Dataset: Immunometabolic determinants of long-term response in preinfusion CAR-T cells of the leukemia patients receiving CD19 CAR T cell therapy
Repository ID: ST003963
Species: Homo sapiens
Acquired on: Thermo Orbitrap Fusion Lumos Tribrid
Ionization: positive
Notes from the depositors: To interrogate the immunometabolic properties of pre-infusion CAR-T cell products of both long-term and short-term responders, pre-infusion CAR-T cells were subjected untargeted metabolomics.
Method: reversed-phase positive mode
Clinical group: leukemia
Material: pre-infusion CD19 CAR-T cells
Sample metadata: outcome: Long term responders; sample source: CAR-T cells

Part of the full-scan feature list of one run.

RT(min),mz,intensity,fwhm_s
1.09,159.0651,1.9e5,11
1.09,390.1122,1.6e5,18
1.10,124.0393,7.8e5,13
1.10,129.0658,7.1e5,44
1.10,114.0549,6.6e5,19
1.10,109.1011,5.2e5,89
1.10,127.0753,4.3e5,29
1.10,137.0594,4.1e5,183
1.10,157.1223,3.2e5,72
1.10,181.1224,2.7e5,20
1.10,157.0607,2.6e5,30
1.10,489.1147,2.0e5,4
1.10,347.0942,1.9e5,3
1.10,138.0661,1.8e5,22
1.10,149.1326,1.8e5,49
1.10,179.1432,1.6e5,44
1.11,151.0242,2.9e5,116
1.11,400.8060,2.2e5,7
1.11,482.1982,2.1e5,2
1.11,504.1800,1.9e5,3
1.12,113.0596,3.9e5,184
1.12,280.8472,3.1e5,6
1.12,282.8443,2.1e5,5
1.12,183.1381,2.1e5,26
1.12,256.8209,1.9e5,4
1.12,786.7051,1.8e5,7
1.12,199.1693,1.0e6,186
1.12,146.1177,7.0e5,3
1.12,188.1030,5.4e5,3
1.12,197.1536,3.6e5,31
1.12,183.1017,2.4e5,36
1.13,171.0763,4.9e5,183
1.13,125.0597,3.7e5,155
1.13,203.1501,2.0e5,2
1.13,1054.3420,1.7e5,4
1.13,185.0147,1.6e5,3
1.13,666.7474,1.6e5,6
1.14,155.1067,2.9e5,180
1.14,211.1329,2.0e5,35
1.14,149.0598,2.0e5,87
1.14,121.0648,2.0e5,132
1.14,589.0443,1.9e5,9
1.15,427.0951,1.4e6,3
1.15,137.1324,1.2e6,15
1.15,113.0345,8.2e5,2
1.15,214.0512,8.0e5,3
1.15,371.1235,4.0e5,14
1.15,395.0800,2.0e5,15
1.15,184.9696,1.5e5,28
1.16,141.0658,8.9e5,14
1.16,449.0773,3.8e5,3
1.16,142.0499,2.7e5,183
1.16,252.9186,2.0e5,3
1.16,140.0705,1.9e5,12
1.16,611.0255,1.8e5,4
1.16,201.9857,1.6e5,20
1.17,172.9522,3.2e5,5
1.17,193.9301,2.5e5,21
1.17,196.9325,1.7e5,9
1.17,238.9281,1.6e5,4
1.18,393.0833,1.1e6,14
1.18,161.0920,3.4e5,4
1.18,215.9117,2.1e5,6
1.18,178.0716,2.0e5,5
1.18,154.9417,1.9e5,15
1.19,103.0866,1.6e5,6
1.20,368.0229,6.0e5,3
1.20,139.0753,5.6e5,34
1.20,724.9818,3.5e5,6
1.20,155.0539,2.3e5,3
1.20,487.9822,2.3e5,4
1.20,122.0600,1.9e5,155
1.20,332.0958,1.7e5,10
1.21,112.0504,9.6e5,4
1.21,605.0232,7.9e5,6
1.21,124.0393,6.6e5,6
1.21,115.0501,6.0e5,30
1.21,131.0523,4.3e5,11
1.21,141.0910,3.7e5,133
1.21,181.1588,3.2e5,134
1.21,198.0873,3.0e5,3
1.21,610.1838,2.1e5,11
1.21,240.1097,2.0e5,6
1.21,144.0767,1.6e5,3
1.22,827.1803,1.4e6,3
1.22,343.1237,1.3e6,3
1.22,261.0371,9.7e5,3
1.22,765.1799,9.2e5,3
1.22,603.2043,9.1e5,3
1.22,342.1396,7.6e5,3
1.22,289.0920,7.6e5,3
1.22,275.9928,7.3e5,4
1.22,666.1756,6.5e5,2
1.22,495.0198,6.2e5,3
1.22,180.0868,4.8e5,3
1.22,200.0442,4.6e5,4
1.22,362.0975,4.3e5,3
1.22,688.1576,4.2e5,2
1.22,710.1398,4.0e5,2
1.22,387.0401,3.9e5,3
1.22,947.1381,3.9e5,3
1.22,191.0389,3.8e5,3
1.22,396.0349,3.7e5,3
1.22,109.0283,3.5e5,4
1.22,367.0819,3.2e5,3
1.22,411.0984,2.9e5,3
1.22,163.0600,2.6e5,3
1.22,259.0813,2.4e5,2
1.22,307.1026,2.2e5,3
1.22,397.0419,2.1e5,3
1.22,387.0880,1.9e5,2
1.23,145.0496,1.0e6,6
1.23,178.2851,8.2e5,3
1.23,388.1814,8.2e5,3
1.23,113.0344,8.1e5,4
1.23,427.0758,6.6e5,3
1.23,139.9821,5.8e5,9
1.23,479.0475,5.8e5,4
1.23,433.0197,4.0e5,3
1.23,371.0792,3.6e5,20
1.23,198.0973,2.8e5,3
1.23,463.0700,2.8e5,3
1.23,501.0385,2.4e5,4
1.23,435.0175,2.2e5,2
1.23,849.1607,1.8e5,3
1.23,128.0423,1.8e5,6
1.23,433.0932,1.8e5,3
1.24,126.0549,6.2e5,23
1.24,138.0549,3.7e5,53
1.24,145.0972,3.0e5,123
1.24,153.0659,2.9e5,192
1.24,369.0297,2.4e5,3
1.24,204.0866,2.3e5,6
1.24,543.0234,2.3e5,5
1.24,135.0804,2.1e5,90
1.24,167.0895,2.1e5,47
1.24,274.0925,1.8e5,5
1.24,599.0069,1.8e5,5
1.24,175.1077,1.8e5,7
1.25,426.9912,2.9e5,6
1.25,147.1129,2.1e5,65
1.25,405.0090,1.6e5,17
1.26,630.0706,9.4e5,5
1.26,549.9717,6.9e5,3
1.26,113.1072,6.8e5,22
1.26,608.0889,5.7e5,6
1.26,652.0528,5.4e5,6
1.26,174.0332,2.8e5,3
1.26,152.0473,1.7e5,2
1.26,674.0342,1.6e5,7
1.27,577.9669,3.7e5,3
1.27,286.0096,1.8e5,29
1.27,560.0050,1.6e5,2
1.28,176.9721,3.5e5,5
1.28,125.0961,3.2e5,150
1.28,128.0342,1.5e5,126
1.29,127.0389,8.6e5,10
1.29,143.9969,2.8e5,7
1.29,109.0647,2.2e5,29
1.29,502.8247,2.2e5,9
1.29,257.1932,1.8e5,13
1.30,159.9691,5.8e5,12
1.30,111.0804,3.0e5,181
1.30,143.0703,2.9e5,157
1.30,131.9742,1.7e5,5
1.30,140.0698,1.6e5,14
1.31,164.9299,6.4e5,12
1.31,154.9819,1.7e5,7
1.31,622.7834,1.6e5,7
1.32,560.0788,1.3e6,6
1.32,262.9070,7.2e5,11
1.32,382.8657,5.3e5,10
1.32,582.0608,4.9e5,6
1.32,604.0432,2.3e5,4
1.32,404.8480,1.8e5,6
1.32,168.0134,1.7e5,5
1.32,144.9975,1.6e5,5
1.32,259.2452,1.6e5,8
1.33,172.9770,4.4e5,9
1.33,149.9611,3.0e5,8
1.33,577.1264,1.7e5,24
1.33,371.0657,1.5e5,24
1.33,113.9636,6.3e5,20
1.33,130.9818,3.0e5,13
1.33,153.9978,2.6e5,11
1.33,172.9923,2.1e5,6
1.33,177.9563,1.8e5,28
1.35,157.0107,7.0e5,4
1.35,145.0680,5.4e5,59
1.35,131.0523,3.8e5,21
1.35,178.9928,2.5e5,5
1.35,219.0975,1.7e5,2
1.36,139.0501,5.1e5,32
1.36,154.1308,1.9e5,25
1.36,537.1660,1.7e5,28
1.36,158.9767,1.6e5,11
1.37,113.0345,8.4e5,15
1.37,125.0363,5.8e5,6
1.37,123.1168,3.1e5,11
1.37,125.9863,3.1e5,21
1.37,165.0910,2.7e5,31
1.37,371.1367,1.7e5,13
1.38,185.1901,2.8e5,38
1.38,213.1485,1.8e5,112
1.38,164.9480,1.5e5,27
1.39,137.1324,1.0e6,5
1.39,135.9453,7.7e5,18
1.39,115.0865,5.4e5,135
1.39,141.1273,2.1e5,163
1.41,126.0550,5.7e5,7
1.41,249.1082,4.7e5,4
1.41,140.0705,2.0e5,14
1.42,127.0865,4.2e5,110
1.42,129.0545,2.3e5,7
1.43,137.1324,1.2e6,13
1.43,369.0073,8.0e5,4
1.43,174.0386,5.0e5,4
1.43,466.9839,3.3e5,5
1.43,608.9248,2.0e5,4
1.44,114.0549,6.2e5,58
1.44,671.0606,4.8e5,3
1.44,649.0786,3.3e5,3
1.44,693.0423,3.1e5,3
1.44,185.1537,3.0e5,146
1.44,145.0608,2.1e5,157
1.45,163.9402,5.3e5,28
1.45,116.9661,4.9e5,10
1.45,246.2329,3.2e5,33
1.45,488.9660,3.0e5,4
1.45,107.9504,2.6e5,16
1.46,277.1031,7.2e5,3
1.46,113.1072,6.5e5,13
1.46,505.1055,1.9e5,3
1.47,338.1450,3.5e5,4
1.47,169.0346,2.7e5,43
1.48,112.0505,5.0e5,4
1.48,321.2277,1.8e5,14
1.49,127.1334,1.0e6,4
1.49,450.1723,6.6e5,3
1.49,244.0930,3.7e5,3
1.49,266.0748,3.0e5,3
1.49,484.2475,2.7e5,3
1.49,254.0882,2.3e5,4
1.49,391.1092,1.7e5,10
1.49,151.0503,1.6e5,129
1.50,170.1003,1.2e6,4
1.50,191.0485,8.4e5,3
1.50,178.2859,5.4e5,3
1.50,317.2117,3.6e5,2
1.50,210.0888,2.5e5,4
1.50,202.0884,2.3e5,24
1.50,400.3520,1.7e5,2
1.51,113.0344,6.7e5,3
1.51,207.0315,2.3e5,14
1.51,226.0605,2.2e5,6
1.52,178.2824,3.9e5,5
1.52,357.0479,2.1e5,181
1.53,484.1169,3.4e5,3
1.53,242.5622,1.9e5,4
1.53,156.1020,1.7e5,6
1.54,392.0343,1.2e6,3
1.54,130.0498,8.6e5,12
1.54,739.0974,5.8e5,3
1.54,162.0760,4.6e5,3
1.54,189.0734,3.2e5,2
1.54,401.9893,3.1e5,3
1.54,404.0273,3.0e5,3
1.54,499.9665,2.8e5,4
1.54,483.9940,2.7e5,3
1.54,136.9531,2.7e5,4
1.54,202.0889,2.6e5,6
1.54,164.0566,2.1e5,48
1.54,428.0086,2.1e5,2
1.54,201.0696,1.7e5,14
1.54,146.1176,1.7e5,9
1.54,436.9586,1.6e5,4
1.55,358.1040,3.3e5,3
1.55,490.0116,3.1e5,3
1.55,446.9877,2.6e5,3
1.55,130.0862,2.4e5,15
1.55,168.0655,2.3e5,8
1.55,201.0871,1.8e5,37
1.55,214.0256,1.7e5,3
1.56,711.1283,1.4e6,3
1.56,157.0971,1.2e6,4
1.56,139.0501,9.7e5,5
1.56,174.1488,9.2e5,3
1.56,113.0345,8.6e5,49
1.56,127.0389,7.4e5,14
1.56,173.0920,4.1e5,185
1.56,733.1107,4.1e5,3
1.56,696.1152,3.5e5,2
1.56,161.0120,3.4e5,3
1.56,107.0855,3.2e5,184
1.56,176.9846,2.9e5,2
1.56,127.1117,2.8e5,178
1.56,665.1141,2.5e5,3
1.56,664.1160,2.4e5,3
1.56,148.0394,2.0e5,3
1.56,157.0352,2.0e5,2
1.56,197.1172,1.7e5,21
1.56,150.0550,1.6e5,5
1.56,542.0684,1.6e5,2
1.57,152.0567,1.4e6,4
1.57,349.0544,1.2e6,4
1.57,125.0364,5.6e5,9
1.57,123.1168,2.7e5,4
1.57,146.0271,2.5e5,3
1.57,119.0352,2.3e5,4
1.57,145.0349,1.7e5,4
1.58,133.0316,4.4e5,2
1.58,179.0486,2.3e5,4
1.59,150.0584,9.4e5,3
1.59,386.0472,8.5e5,5
1.59,295.0664,7.2e5,3
1.59,175.0017,3.7e5,4
1.59,138.0427,3.0e5,4
1.59,371.0363,2.5e5,4
1.59,352.0552,2.0e5,3
1.60,102.1277,1.2e6,5
1.61,130.0498,7.0e5,6
1.61,128.9507,3.9e5,13
1.62,139.9821,1.0e6,65
1.62,113.9636,8.7e5,9
1.62,114.9713,1.9e5,13
1.62,255.1775,1.7e5,55
1.62,167.9770,1.7e5,10
1.63,118.0862,1.5e6,5
1.63,113.1072,7.0e5,4
1.63,126.0550,6.0e5,9
1.63,186.9564,4.6e5,10
1.63,182.9853,3.5e5,16
1.64,137.1323,9.0e5,2
1.66,128.0192,3.3e5,35
1.66,130.9663,2.6e5,20
1.66,132.0035,2.5e5,23
1.66,102.0130,1.6e5,12
1.67,241.1983,1.1e6,195
1.67,125.0363,5.8e5,10
1.67,130.0079,4.3e5,89
1.67,283.2631,1.5e5,8
1.68,116.0526,1.5e5,18
1.69,132.0369,6.4e5,2
1.70,133.0427,1.9e5,3
1.70,174.0761,1.6e5,75
1.71,131.0314,9.0e5,3
1.71,140.0704,1.7e5,9
1.72,235.0154,4.9e5,7
1.72,130.0245,4.7e5,6
1.72,529.0352,3.1e5,6
1.72,303.9579,2.9e5,10
1.72,147.5255,2.0e5,4
1.72,332.9831,2.0e5,11
1.72,259.0342,1.6e5,6
1.73,197.0594,1.4e6,6
1.73,241.0234,1.3e6,9
1.73,132.0370,1.1e6,5
1.73,131.0307,1.0e6,3
1.73,447.0299,1.0e6,5
1.73,402.0331,6.9e5,6
1.73,292.0053,4.2e5,6
1.73,437.0754,4.1e5,5
1.73,133.0432,3.9e5,4
1.73,459.0577,3.2e5,6
1.73,627.1101,2.8e5,3
1.73,348.9558,2.2e5,9
1.73,296.9841,2.2e5,8
1.73,469.0125,1.9e5,6
1.73,515.0463,1.8e5,5
1.73,415.0804,1.6e5,6
1.74,179.0489,1.4e6,6
1.74,141.0151,1.2e6,7
1.74,417.0696,9.7e5,6
1.74,415.0936,8.7e5,5
1.74,160.0319,6.7e5,6
1.74,151.0540,6.0e5,6
1.74,431.0585,5.7e5,5
1.74,140.0088,5.5e5,6
1.74,437.0282,4.9e5,5
1.74,113.0202,4.1e5,6
1.74,247.0076,3.7e5,7
1.74,267.0230,3.1e5,8
1.74,114.0264,2.7e5,6
1.74,112.0139,2.6e5,6
1.74,142.0215,2.3e5,5
1.74,150.0478,2.3e5,6
1.74,213.0797,2.2e5,6
1.74,424.0152,2.2e5,6
1.74,216.0329,2.2e5,4
1.74,439.0516,1.8e5,6
1.74,566.9886,1.5e5,6
1.75,127.0389,7.1e5,14
1.75,218.0351,6.7e5,6
1.75,281.0119,3.3e5,7
1.75,205.9809,2.1e5,10
1.75,453.0402,1.9e5,6
1.75,459.0100,1.8e5,6
1.76,295.9765,8.7e5,8
1.76,126.0549,6.1e5,28
1.76,185.0922,3.9e5,192
